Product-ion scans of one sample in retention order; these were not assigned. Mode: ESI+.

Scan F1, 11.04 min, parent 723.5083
# MZ	I(rel)
191.1463	22.4
192.1437	11.0
204.1272	16.6
204.1775	12.8
231.2149	17.7
235.0955	13.4
249.0915	12.8
272.1138	15.3
321.1533	12.4
340.2997	11.3
366.1458	12.7
447.1327	9.6
549.4191	16.9
554.0077	11.5
579.3610	13.7
583.3511	21.1
584.3635	9.8
590.4360	15.6
603.5425	9.8
667.3514	10.5
689.6830	10.1
709.3836	10.8
709.6075	11.3
720.5034	11.3
720.5433	16.2
720.6204	15.9
721.5649	21.4
723.5081	100.0

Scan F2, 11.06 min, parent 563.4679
# MZ	I(rel)
178.0285	7.8
181.0459	8.0
181.1181	9.3
192.1763	14.3
199.1496	7.3
209.1174	100.0
210.1214	27.1
217.1233	9.8
220.1067	23.7
220.1482	8.3
225.1003	6.8
237.1114	18.5
238.1162	10.9
239.1772	7.7
260.2401	6.4
282.2783	35.2
291.1644	6.0
299.3024	6.3
300.3096	6.9
310.3123	27.1
361.3311	7.2
379.2126	6.1
387.0287	7.6
515.3238	8.4
543.9777	6.3
544.4362	10.5
561.3178	9.8
561.5507	10.8

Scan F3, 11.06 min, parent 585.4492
# MZ	I(rel)
190.1778	11.2
223.2065	7.7
237.0815	7.4
309.2817	13.0
332.2701	9.4
380.2032	9.5
385.1590	5.4
401.2865	6.7
416.3395	5.7
472.0356	3.9
501.9478	11.5
504.3045	6.0
529.3862	22.5
529.5001	5.4
530.3737	12.2
541.4290	5.6
542.4324	9.9
543.3837	10.1
582.5648	5.1
583.4868	6.4
583.5893	5.0
585.4478	100.0

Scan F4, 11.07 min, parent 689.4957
# MZ	I(rel)
169.0916	2.0
195.0649	2.5
195.0864	1.8
197.0847	3.7
223.0554	5.9
225.0596	2.4
239.0683	2.0
241.0732	23.1
242.0759	4.4
243.0741	1.6
259.0774	5.6
283.1797	2.0
327.0782	1.9
443.0113	1.7
459.3081	2.1
465.2556	3.7
466.2371	1.8
575.5009	10.8
576.4943	1.7
577.3719	29.4
578.3753	10.3
579.3828	14.1
580.3853	2.9
634.4280	2.3
670.4037	2.1
671.4353	2.2
687.5565	1.9
689.4991	100.0

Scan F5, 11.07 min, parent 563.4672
# MZ	I(rel)
180.1783	18.6
191.1024	12.9
209.1196	100.0
215.0636	19.0
231.0768	19.2
231.1340	19.6
237.1105	23.3
238.1154	12.9
238.9796	12.7
278.1586	16.3
293.1794	15.9
295.1980	12.7
309.3240	15.1
310.3123	49.4
379.1949	17.1
396.1443	14.9
415.3584	14.5
418.4410	11.8
437.4958	10.6
459.8927	15.5
529.4398	10.4
530.2482	15.9
531.2238	17.3
560.2779	9.2
560.3920	10.6
560.5162	9.2
561.2970	23.7
561.4312	16.3

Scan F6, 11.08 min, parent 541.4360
# MZ	I(rel)
210.0857	9.8
253.1584	7.3
261.1271	27.2
282.2758	17.6
300.3109	6.7
315.0786	9.0
377.0712	7.2
377.2864	8.6
401.2792	100.0
403.2925	6.2
417.3647	8.8
457.2368	9.4
469.4103	10.6
501.3647	7.1
523.5507	6.1
525.3824	3.8
538.4299	4.9
538.5146	9.8
538.5513	7.9
539.4040	4.4
539.5390	4.6
541.4315	94.4

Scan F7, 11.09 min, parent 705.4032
# MZ	I(rel)
191.1442	28.8
215.0441	7.9
223.0616	5.3
225.0432	7.0
259.1657	4.9
271.1123	6.3
285.0058	8.5
299.0556	5.1
307.2001	5.6
309.1062	6.2
309.2823	5.5
325.2046	4.9
327.2910	6.4
355.0663	5.4
359.0267	19.4
366.3757	7.7
371.1035	6.1
559.2661	5.5
589.5348	7.3
590.5241	5.7
615.3752	5.0
620.3995	6.2
645.5127	7.5
686.4505	5.2
701.5476	8.6
703.4998	10.8
703.5566	11.2
705.4033	100.0

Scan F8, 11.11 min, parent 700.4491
# MZ	I(rel)
181.0925	7.4
191.1454	12.7
215.0504	8.9
225.0398	5.8
229.0090	6.0
254.2738	6.1
325.2034	6.0
353.0901	17.3
355.0729	16.1
359.0226	11.9
431.1474	7.5
439.2003	7.9
453.2278	13.3
543.2614	6.6
557.2823	42.0
558.2881	11.8
559.2916	7.6
578.5301	6.2
579.3594	34.5
580.3609	5.9
605.3723	14.5
606.3755	7.9
607.3621	6.0
683.4222	100.0
684.4172	29.9
685.4194	12.3
698.4525	8.7
698.5275	6.2

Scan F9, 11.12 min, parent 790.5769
# MZ	I(rel)
184.0723	43.5
246.1565	43.1
251.1208	27.3
281.1027	44.3
297.2869	28.9
309.2864	40.3
324.3243	31.2
356.0841	32.0
376.7027	28.9
395.2693	28.9
453.3276	29.3
464.1964	48.2
465.2370	39.1
493.3803	26.1
548.4122	45.5
549.3708	37.9
575.3887	30.8
619.4660	26.9
622.2629	36.0
638.0450	27.3
663.4400	28.9
674.5544	34.4
678.4620	80.3
710.3723	27.3
733.4731	40.3
786.5728	54.5
787.5972	100.0
788.6177	27.3

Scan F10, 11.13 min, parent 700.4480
# MZ	I(rel)
182.1879	6.5
191.1041	4.3
207.2097	4.5
216.0510	4.4
219.0998	5.2
223.0647	9.2
234.1938	4.4
299.0674	5.2
327.0824	18.3
357.0531	4.5
399.2590	4.6
431.1474	9.2
453.2197	18.7
454.2169	4.6
467.2387	4.0
479.2541	9.3
519.3684	10.7
557.2802	21.7
557.5417	4.7
558.2792	12.4
579.3647	13.3
580.3724	6.7
603.4970	4.7
605.3799	13.8
606.3892	9.2
683.4177	100.0
684.4230	32.3
685.4272	7.5

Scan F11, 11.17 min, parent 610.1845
# MZ	I(rel)
221.0842	10.3
225.0431	6.2
239.0955	32.4
240.0976	8.9
241.0910	4.4
267.0003	15.0
268.0023	4.0
268.9794	5.5
281.0507	15.8
283.0488	4.5
285.0107	39.5
286.0082	8.0
287.0099	7.3
299.0625	36.3
300.0623	10.0
301.0589	5.0
303.0210	10.2
344.9798	8.8
355.0705	100.0
356.0716	33.1
357.0703	20.3
373.0804	6.2
400.9843	17.7
415.0386	15.1
416.0407	4.9
418.9980	19.5
419.9950	5.2
420.9926	4.1

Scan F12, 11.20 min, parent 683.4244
# MZ	I(rel)
175.0248	14.6
205.1058	17.7
235.0583	15.1
241.0875	23.6
279.2310	19.3
292.0816	18.0
327.0764	57.3
353.0929	55.2
414.0800	14.6
431.1305	23.0
453.2200	100.0
454.2129	35.2
479.2408	74.4
480.2515	21.5
481.2380	14.6
495.2698	20.8
551.3215	32.4
552.3677	16.0
557.2806	34.8
558.2889	14.7
571.2915	14.6
572.3098	16.8
579.3616	67.2
580.3625	32.2
605.3712	79.2
606.3845	29.8
607.3746	18.8
683.4219	87.1

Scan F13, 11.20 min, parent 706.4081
# MZ	I(rel)
190.1245	7.9
245.1203	7.0
276.1544	8.0
281.1350	4.7
286.1419	17.9
287.1409	7.8
299.0576	3.9
304.1584	20.6
305.1635	5.0
322.1673	21.1
323.1712	4.5
350.1645	25.6
351.1769	4.8
434.2899	18.6
435.2883	4.4
454.2110	4.9
462.2851	11.7
480.3011	4.2
546.4202	6.1
547.4155	5.2
574.4045	4.7
589.5174	4.0
592.4229	5.4
652.2961	4.3
686.4261	5.8
703.5056	13.6
704.5287	11.9
706.4074	100.0

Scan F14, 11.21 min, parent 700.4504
# MZ	I(rel)
207.0646	5.8
253.0706	7.7
283.2644	2.8
284.2688	2.7
304.1609	5.8
322.1682	5.7
350.1611	5.6
353.0923	10.9
353.2601	3.4
355.0702	4.4
431.1398	9.1
434.3019	5.8
453.2201	27.2
454.2277	5.7
462.2739	3.2
479.2403	30.5
480.2365	10.8
557.2818	34.8
558.2855	10.9
559.3047	4.5
579.3600	57.1
580.3661	18.2
581.3740	5.4
605.3748	36.9
606.3765	10.3
683.4255	100.0
684.4278	45.0
685.4349	8.8

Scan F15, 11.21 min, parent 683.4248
# MZ	I(rel)
167.9955	13.8
174.0726	13.2
181.0513	14.6
221.0535	13.2
241.0651	12.3
260.2381	12.3
327.0791	31.5
353.0943	82.3
431.1391	18.7
453.2211	88.0
454.2180	17.1
479.2355	100.0
480.2429	16.3
514.4970	15.0
518.1510	15.3
551.3309	25.2
552.3303	34.3
557.2802	68.3
558.2823	16.4
558.3225	15.9
579.3586	85.9
580.3611	68.7
581.3718	14.1
605.3839	98.5
606.3738	20.5
607.4006	14.9
608.4272	16.6
683.4166	27.7

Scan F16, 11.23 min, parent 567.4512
# MZ	I(rel)
175.0170	100.0
208.2022	11.1
217.0825	16.2
231.0785	85.8
249.0879	10.3
300.3099	14.3
310.3089	10.3
311.3012	9.1
367.3376	6.2
368.3497	4.8
400.3038	8.9
405.1521	22.5
416.2366	13.7
436.4405	11.1
529.2877	4.6
541.2581	8.9
552.4436	6.4
564.4628	7.0
565.5306	6.2

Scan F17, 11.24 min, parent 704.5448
# MZ	I(rel)
190.1258	18.8
245.1172	25.3
276.1580	10.3
286.1458	86.3
287.1452	16.6
304.1546	59.0
322.1654	100.0
323.1640	10.9
350.1626	84.2
351.1639	9.6
416.2816	12.2
434.2916	60.8
435.2870	16.3
453.2243	17.6
454.2261	14.1
462.2841	73.8
463.2893	20.8
479.2365	16.2
480.2417	11.3
480.2958	11.7
546.4193	12.7
558.2751	14.4
580.3672	26.2
592.4175	14.1
605.3888	9.5
606.3725	26.8
684.4188	48.6
685.4283	17.3

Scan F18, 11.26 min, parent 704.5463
# MZ	I(rel)
245.1178	31.1
263.1277	12.7
276.1614	20.0
286.1424	61.0
287.1413	14.3
304.1572	69.6
305.1591	22.2
322.1648	84.4
323.1640	20.8
332.1491	11.7
350.1589	100.0
351.1663	26.7
355.0673	16.7
416.2761	12.3
429.0855	12.4
434.2912	60.2
435.2983	13.3
453.2151	17.3
462.2853	44.1
479.2336	20.9
480.2323	15.9
546.4098	16.0
557.2891	24.8
580.3647	14.9
592.4150	15.0
684.4342	47.1
685.4213	17.8
704.5474	28.8

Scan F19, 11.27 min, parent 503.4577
# MZ	I(rel)
167.9948	7.7
223.1456	100.0
224.1041	12.0
224.1492	21.8
325.0953	7.0
337.3134	7.4
375.1750	4.9
424.8133	8.2
467.3092	5.3
500.5229	5.7
501.3755	8.1

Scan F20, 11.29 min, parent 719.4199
# MZ	I(rel)
181.0379	11.4
195.0087	12.5
201.0091	11.4
237.1084	13.0
276.0605	11.7
283.2465	10.9
327.0785	6.7
335.2923	7.4
408.4165	8.0
410.1414	7.0
445.1025	10.4
454.2207	9.9
467.1918	12.7
551.3174	7.9
571.3056	7.0
573.4198	16.3
573.4786	10.5
580.3686	7.6
601.5022	10.4
615.4881	6.4
621.4883	6.3
681.5650	10.9
705.5089	18.5
715.5267	13.0
716.3915	10.2
717.4545	13.0
717.5272	8.2
719.4235	100.0

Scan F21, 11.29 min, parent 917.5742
# MZ	I(rel)
275.1785	60.6
308.2766	50.3
383.2179	48.0
553.2692	33.2
579.2583	65.1
607.2592	54.8
619.2354	21.1
639.2749	93.7
639.2944	100.0
640.2598	37.7
647.0326	16.0
656.1080	36.6
734.4054	32.6
747.6837	22.3
787.9835	29.7
789.3065	28.6
799.5457	38.9
863.1048	33.2
885.5540	33.2
887.5370	20.6
914.6302	42.3
917.5771	82.3

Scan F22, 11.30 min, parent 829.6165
# MZ	I(rel)
189.1258	6.2
191.1745	10.4
204.0165	10.6
261.2502	6.1
307.2484	7.7
350.1440	8.8
356.3765	9.4
446.3085	8.8
504.2999	5.9
563.3877	6.7
563.4146	9.0
573.4811	7.0
576.5112	5.8
579.4180	8.0
605.9637	4.0
650.6272	14.2
661.4626	6.4
663.4502	6.4
697.4420	6.7
765.5187	5.0
769.6020	6.4
784.4592	4.9
811.6260	7.1
827.3371	7.5
827.5427	5.8
827.5948	6.4
827.7189	13.4
829.6166	100.0

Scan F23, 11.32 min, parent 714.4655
# MZ	I(rel)
227.0402	18.6
271.1082	12.7
282.1506	12.1
292.1255	16.7
297.2940	13.0
353.0942	13.4
394.2937	13.2
431.1424	23.2
435.3426	15.1
455.2223	11.6
467.2419	17.8
480.2388	20.8
495.0349	11.4
557.2932	17.5
560.4460	12.5
571.2799	14.2
572.2997	24.1
575.5352	10.3
593.3783	30.2
594.3815	16.2
617.3637	13.2
669.9416	10.8
697.4370	100.0
698.4431	48.2
699.4615	14.0
699.6326	18.8
711.5182	22.1
712.6762	10.1

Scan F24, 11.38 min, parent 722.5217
# MZ	I(rel)
383.1391	3.1
439.2041	7.0
440.2072	3.1
495.2673	60.8
496.2698	24.8
551.3292	100.0
552.3319	44.9
553.3328	7.0
607.3922	87.0
608.3946	34.6
609.4028	7.5
663.4552	23.4
664.4618	13.8
665.4520	2.4
685.4365	44.2
686.4347	6.0
703.4659	2.7
719.4232	4.7
720.4237	6.2

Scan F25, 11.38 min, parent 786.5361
# MZ	I(rel)
184.0768	44.0
185.0734	9.3
194.1899	16.0
203.1739	10.8
239.0522	8.3
337.1702	13.8
406.3704	11.5
495.2695	22.7
496.2718	19.9
551.3298	90.0
552.3377	70.1
553.3300	13.1
556.3565	12.4
577.5145	17.9
591.4692	11.0
607.3899	100.0
608.4013	49.7
609.3884	25.9
609.4174	26.2
663.4550	25.4
664.4654	15.1
665.4685	16.3
666.3033	9.2
748.6443	9.3
765.6258	8.4
767.4431	8.7
783.6194	10.9
784.6354	11.5

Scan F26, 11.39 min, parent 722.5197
# MZ	I(rel)
217.1904	2.2
439.1997	7.4
440.2168	3.6
495.2671	53.6
496.2675	22.6
497.2678	5.8
551.3276	100.0
552.3363	38.7
553.3389	5.2
607.3916	67.5
608.3944	26.5
609.3948	5.9
663.4543	19.5
664.4550	10.7
665.4567	2.6
685.4369	40.9
686.4316	4.7
705.4989	3.1
719.4189	7.7
720.4249	11.9

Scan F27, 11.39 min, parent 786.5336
# MZ	I(rel)
184.0750	48.4
225.0399	13.5
293.0989	14.0
308.1663	11.1
495.2671	72.3
496.2758	23.9
497.2719	10.7
502.3253	10.4
520.3633	16.5
551.3258	100.0
552.3363	58.3
559.5094	9.8
569.3292	13.5
607.3965	70.4
608.3925	20.9
646.2629	12.6
648.3019	10.5
649.4888	17.7
663.4506	60.4
663.6439	10.9
664.4876	9.5
665.4695	9.1
676.5978	12.1
696.3087	15.3
697.4266	9.1
728.6706	11.8
740.6796	13.5
786.5244	10.9

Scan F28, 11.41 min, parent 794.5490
# MZ	I(rel)
179.1436	7.9
223.1234	10.5
227.1022	14.1
234.1159	9.8
235.0803	7.4
302.9643	7.6
310.1859	8.4
356.0659	7.2
387.2366	8.4
413.3850	10.0
416.3708	7.6
495.2651	20.7
496.2525	8.8
523.4057	8.4
530.2547	11.7
551.3300	87.3
552.3386	13.2
561.4001	9.5
606.4646	8.4
607.3958	100.0
608.4202	24.9
663.4542	44.0
664.4745	19.9
665.4559	6.9
716.5385	7.6
751.3101	9.4
755.3334	9.9
775.7065	9.0

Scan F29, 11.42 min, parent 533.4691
# MZ	I(rel)
176.0557	5.9
227.1997	7.9
259.2540	6.9
281.2951	7.3
282.2769	100.0
283.2804	6.7
299.3059	23.3
419.2231	7.9
431.2402	3.1
432.2501	9.2
470.4605	7.8
471.4782	7.1
491.4134	6.1
531.3138	7.4
531.4833	7.1

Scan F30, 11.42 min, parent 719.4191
# MZ	I(rel)
237.0823	5.6
355.0739	5.6
453.2988	4.6
466.3679	7.1
495.0280	5.3
495.2650	33.8
496.2737	3.7
551.3293	57.2
552.3353	3.7
580.3653	4.5
607.3854	22.6
607.5090	3.5
621.4769	4.0
634.3145	4.0
663.4605	9.3
684.2334	3.5
692.9012	3.8
698.4424	4.0
699.4513	4.2
700.4335	6.7
705.5054	7.8
716.5529	4.1
716.6005	4.9
716.8066	5.2
717.4385	12.1
717.5417	5.3
717.6936	3.6
719.4216	100.0

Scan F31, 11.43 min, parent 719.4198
# MZ	I(rel)
179.1195	10.6
209.1242	11.0
215.0477	12.6
247.2401	8.2
301.0475	8.8
311.1336	7.3
331.2672	9.9
365.1856	8.6
453.2197	9.0
461.2735	6.8
462.2248	10.0
495.2657	12.2
551.3300	81.5
552.3345	7.7
558.2808	9.2
579.3517	7.6
579.3869	16.4
587.5012	8.7
605.4710	9.0
607.3886	38.1
608.3851	8.8
663.4595	22.5
699.4693	8.2
701.5432	9.0
705.5002	13.9
716.4532	10.6
717.4458	10.9
719.4175	100.0

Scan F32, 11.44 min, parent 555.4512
# MZ	I(rel)
149.0928	10.3
224.0799	22.9
227.0384	21.6
261.1210	16.4
262.1263	10.6
268.0042	31.9
281.2986	17.5
283.1638	23.3
285.2343	32.2
288.0050	17.8
327.2671	29.1
328.9050	26.0
356.0691	17.1
357.0659	26.7
368.1174	22.9
402.2821	21.9
415.2910	100.0
415.7903	18.2
416.2917	14.0
430.3322	27.1
472.2699	21.2
479.0891	12.3
535.2744	28.4
536.4711	23.3
552.5720	25.0
553.6397	16.4
555.4595	31.9

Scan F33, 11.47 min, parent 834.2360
# MZ	I(rel)
224.0569	7.3
225.0438	16.4
239.1100	11.5
262.0100	7.1
267.0014	8.0
281.0503	30.6
283.0508	12.9
285.0126	11.8
299.0610	29.6
300.0509	7.1
301.0677	9.2
355.0719	100.0
356.0699	39.4
358.0674	13.3
359.0242	18.0
371.1018	8.0
373.0799	9.1
401.9908	8.0
415.0354	11.7
417.0441	12.6
429.0845	7.5
431.0922	7.5
493.0455	7.7
535.9595	9.6
569.1155	6.8
615.2435	7.2
830.6221	11.8
831.6172	6.8

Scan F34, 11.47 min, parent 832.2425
# MZ	I(rel)
207.0324	5.9
221.0791	7.0
225.0480	12.1
239.0923	12.5
281.0516	12.2
282.0508	17.0
284.2258	5.5
299.0607	43.2
303.0283	10.3
326.9611	5.7
341.0143	14.9
342.0106	5.6
355.0713	100.0
356.0704	31.0
357.0694	10.8
359.0284	14.6
360.0326	11.9
373.0766	6.3
374.0812	5.0
400.9826	7.1
402.9837	5.0
415.0393	29.0
416.0399	11.2
418.9955	13.2
429.0892	11.4
483.0322	5.1
829.6153	23.9
830.6097	25.2

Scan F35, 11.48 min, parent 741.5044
# MZ	I(rel)
175.1101	7.4
189.1555	6.2
236.1350	6.9
298.2644	6.4
305.1753	4.8
355.0642	8.1
363.2882	5.0
366.1774	6.4
404.2492	3.6
415.2201	7.1
431.3449	5.5
443.4626	4.7
511.3574	4.6
552.3293	3.8
554.0046	4.8
575.4518	4.4
575.5020	7.3
603.5397	5.7
609.4003	4.0
648.7866	3.4
685.4510	8.6
686.4447	3.9
688.5840	4.8
709.5493	5.0
719.5674	5.2
738.7100	8.3
739.4364	6.7
741.5040	100.0

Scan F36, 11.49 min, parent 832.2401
# MZ	I(rel)
221.0825	13.5
225.0497	5.7
227.0200	4.8
239.0954	23.2
240.1012	8.5
281.0501	13.9
285.0188	5.8
295.1069	8.9
299.0630	35.6
300.0614	8.8
326.9681	5.5
341.0086	6.6
344.9794	8.1
355.0688	100.0
356.0693	15.6
357.0640	16.9
359.0273	22.9
361.0176	8.2
373.0799	6.6
400.9896	5.6
415.0302	17.7
416.0307	7.9
429.0827	14.6
430.0843	5.7
475.0046	7.1
489.0545	5.1
829.5985	8.0
829.6286	6.5

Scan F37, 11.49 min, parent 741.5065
# MZ	I(rel)
199.1480	3.9
201.1731	3.8
225.2239	2.9
233.1165	4.1
253.1985	2.3
260.2520	6.9
306.9746	2.9
348.1152	3.1
363.2039	5.7
369.2512	4.1
460.4137	4.2
461.1819	2.1
489.3758	4.6
500.2914	3.3
577.5196	5.8
615.3913	2.3
632.4434	1.6
682.5366	1.7
683.4521	3.2
685.4307	4.6
693.3787	4.3
696.4620	5.1
713.7463	3.6
738.5555	2.7
739.4154	2.5
739.5762	1.9
741.5039	100.0

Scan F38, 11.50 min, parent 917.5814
# MZ	I(rel)
284.0470	24.8
517.3078	23.9
563.1346	27.5
580.2757	15.8
581.4526	22.5
591.2493	23.0
606.2688	28.8
607.2646	17.1
636.2540	20.7
636.3309	33.3
639.2756	93.7
640.2866	62.2
641.2896	43.7
641.9335	42.8
659.4028	22.1
733.7094	16.2
806.5641	26.6
845.5382	15.8
848.6326	18.9
853.7181	22.1
860.6085	23.9
885.5382	100.0
886.5419	21.2
913.5834	40.6
914.6934	31.1
914.9183	24.8
915.1751	17.6
917.5832	42.3

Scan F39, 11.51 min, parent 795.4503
# MZ	I(rel)
185.1570	6.2
194.9919	7.0
197.0804	9.8
197.1001	8.2
202.0576	5.0
205.1958	12.6
229.1983	9.6
236.1321	5.3
307.2597	6.9
356.0646	7.0
372.0576	11.7
375.6802	5.6
415.0405	4.6
526.3690	4.8
551.3456	10.2
552.3273	4.2
663.4753	9.4
664.4594	12.9
666.4613	4.4
669.5360	8.1
670.4115	12.9
737.3127	4.2
751.7084	8.5
761.5833	6.3
793.4961	13.9
793.5554	8.3
793.6263	6.2
795.4559	100.0

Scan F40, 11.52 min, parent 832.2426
# MZ	I(rel)
221.0861	17.6
225.0440	18.6
239.0954	40.1
240.0939	6.6
266.9988	5.6
281.0511	18.3
282.0497	7.0
285.0107	11.2
299.0630	62.1
300.0639	15.4
301.0575	7.3
303.0240	6.3
341.0206	6.0
355.0708	100.0
356.0731	26.8
357.0674	26.8
359.0266	20.0
360.0291	7.1
361.0248	5.9
373.0828	7.0
400.9805	5.8
415.0365	29.7
416.0366	10.3
418.9932	8.2
429.0871	14.4
430.0887	9.9
489.0580	6.5
503.1140	9.6

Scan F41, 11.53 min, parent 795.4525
# MZ	I(rel)
184.0787	13.3
230.1152	6.2
233.1199	9.3
238.0753	4.8
282.1414	10.2
301.0992	11.8
311.2917	12.9
381.2802	8.8
405.3463	10.2
487.3421	5.8
495.2744	17.1
517.3442	4.6
539.3088	5.3
551.3270	5.5
590.4442	8.1
603.3995	8.4
607.3798	8.2
608.3856	8.9
657.6252	3.9
671.0145	4.7
671.3942	6.9
727.5129	7.6
750.0052	7.2
775.4860	7.9
781.5358	7.1
793.4448	8.9
793.6391	6.1
795.4542	100.0

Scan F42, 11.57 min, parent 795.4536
# MZ	I(rel)
184.0776	6.0
234.1117	5.5
281.0058	6.3
301.1827	6.7
311.3000	11.2
433.2885	4.1
476.8287	7.9
544.2672	5.8
545.3275	6.2
607.3822	6.8
608.3932	5.2
608.5270	6.4
614.5063	3.7
637.4343	4.2
664.4274	7.1
670.4042	5.9
696.4477	10.4
698.5672	4.9
734.6691	4.6
734.7090	6.1
736.6786	5.8
773.3421	5.9
775.5565	3.7
779.4872	6.1
792.6659	4.8
793.4863	6.5
793.5488	5.1
795.4477	100.0

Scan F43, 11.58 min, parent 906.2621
# MZ	I(rel)
221.0859	26.1
239.0931	22.9
281.0549	28.2
299.0625	74.3
355.0696	81.8
356.0693	14.6
357.0765	17.6
359.0300	69.4
360.0256	14.8
361.0289	21.9
400.9841	11.9
415.0458	40.7
418.9978	12.5
429.0876	100.0
430.0941	37.0
431.0790	14.4
433.0553	11.8
475.0193	13.5
489.0649	14.3
490.0563	11.8
504.0952	15.5
537.2472	13.3
565.2477	30.9
625.2710	41.2
626.2696	31.0
885.5645	18.9
903.5502	18.0
904.5586	31.4

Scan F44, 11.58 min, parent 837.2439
# MZ	I(rel)
221.0865	17.1
227.0433	10.6
239.0949	48.7
240.0958	14.0
241.0910	16.6
281.0544	24.5
285.0402	10.1
299.0613	83.3
300.0634	59.8
301.0598	39.2
341.0194	10.4
344.9739	10.9
355.0717	100.0
356.0681	74.4
357.0704	78.6
358.0659	33.4
359.0303	51.5
359.0646	20.7
360.0312	24.4
362.0281	9.7
373.0914	11.5
375.0734	9.8
415.0334	30.5
417.0386	12.9
419.9933	10.8
429.0897	14.0
449.1004	9.8
505.1093	9.8

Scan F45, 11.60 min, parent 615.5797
# MZ	I(rel)
212.1562	15.3
277.2027	15.2
359.3178	14.9
367.3576	10.1
417.1396	9.1
449.1628	9.3
449.3662	11.1
475.2971	17.7
477.3166	10.2
497.0093	13.8
545.3754	13.5
559.5182	7.0
612.3541	5.9
613.3284	7.6
613.5844	10.4
615.5840	100.0

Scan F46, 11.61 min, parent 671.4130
# MZ	I(rel)
241.0533	7.1
260.2367	4.3
271.1235	11.2
299.0591	4.5
303.1737	9.5
310.3068	6.7
352.1364	3.6
371.0348	8.0
420.0933	8.2
423.2336	5.5
474.2982	6.2
526.5125	5.9
573.4777	9.0
580.3789	4.3
616.5789	7.4
621.4102	4.5
650.6370	3.1
651.4453	8.6
654.5742	6.6
668.5477	7.1
668.6027	12.9
669.3578	4.9
669.6325	14.5
671.4150	100.0

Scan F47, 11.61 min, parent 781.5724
# MZ	I(rel)
184.0733	38.0
210.1850	12.4
225.0486	13.0
245.2432	15.6
281.0496	15.8
299.0663	19.0
304.1909	15.6
341.0308	18.1
348.1914	12.6
355.0690	40.9
358.0320	14.7
359.0251	22.8
375.0825	17.3
408.2632	12.6
436.3199	12.2
450.1012	14.5
551.3320	14.3
597.4936	19.4
624.5574	14.3
716.6346	13.4
721.4623	17.5
739.4094	12.8
747.6180	18.6
760.8330	12.4
761.5114	19.2
779.5264	13.6
779.6581	14.9
781.5750	100.0

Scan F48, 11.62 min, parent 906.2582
# MZ	I(rel)
221.0813	19.0
225.0406	23.8
239.0951	37.7
240.0916	11.6
281.0498	13.6
295.1008	12.6
299.0608	57.2
300.0669	10.2
341.0174	27.5
355.0729	87.9
356.0684	39.8
357.0596	20.3
358.0693	15.3
359.0262	58.4
360.0286	12.3
361.0240	18.5
415.0331	20.6
429.0843	100.0
430.0870	46.0
431.0939	32.5
490.0581	11.6
537.2495	10.0
565.2463	20.6
625.2714	59.7
626.2780	19.0
886.5602	10.3
903.5646	21.8
904.5605	23.8

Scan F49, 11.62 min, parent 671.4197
# MZ	I(rel)
241.0578	6.6
258.1317	10.2
266.2704	7.5
291.0954	11.9
303.1606	11.8
334.2994	13.1
369.2068	5.8
415.2143	8.0
416.3674	5.5
452.4127	8.0
502.3842	7.3
505.3200	7.7
511.5366	6.5
549.3841	5.9
551.4241	5.9
561.4526	5.8
575.5087	8.7
576.4949	5.4
613.8464	8.0
629.4761	7.7
643.1380	5.9
643.6066	6.2
651.4210	6.8
668.6714	8.9
668.8011	13.4
668.9617	6.6
669.5840	14.0
671.4221	100.0

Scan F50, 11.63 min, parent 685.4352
# MZ	I(rel)
188.0725	17.2
223.0645	8.4
262.2668	9.4
264.2798	14.3
265.2461	19.4
282.2811	23.0
283.2867	13.3
300.2906	10.4
315.2277	8.1
363.2569	13.9
366.3761	11.1
384.3797	15.2
392.2249	7.9
407.3190	8.2
427.2182	10.0
427.3616	8.1
438.2819	14.0
549.2907	9.0
552.3331	19.1
577.3964	10.4
610.4006	8.2
649.6288	10.0
666.6583	8.8
668.6208	9.0
668.6788	11.6
683.5301	11.4
683.6712	8.2
685.4290	100.0

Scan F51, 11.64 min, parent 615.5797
# MZ	I(rel)
209.1852	11.6
239.0983	14.4
283.0461	15.1
283.2585	6.2
286.0056	10.2
355.1453	8.9
540.4513	8.2
557.4996	9.0
559.5172	8.2
610.0478	5.5
610.7101	4.4
612.4494	14.6
612.9767	16.4
613.5567	10.1
615.5723	100.0

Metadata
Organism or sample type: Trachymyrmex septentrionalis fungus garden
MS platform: maXis
Study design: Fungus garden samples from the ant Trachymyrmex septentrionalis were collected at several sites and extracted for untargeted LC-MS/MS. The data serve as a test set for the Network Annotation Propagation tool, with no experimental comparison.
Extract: dichloromethane/methanol
Method: C18 reversed phase, ESI, maXis Q-TOF
Material: fungus garden
Data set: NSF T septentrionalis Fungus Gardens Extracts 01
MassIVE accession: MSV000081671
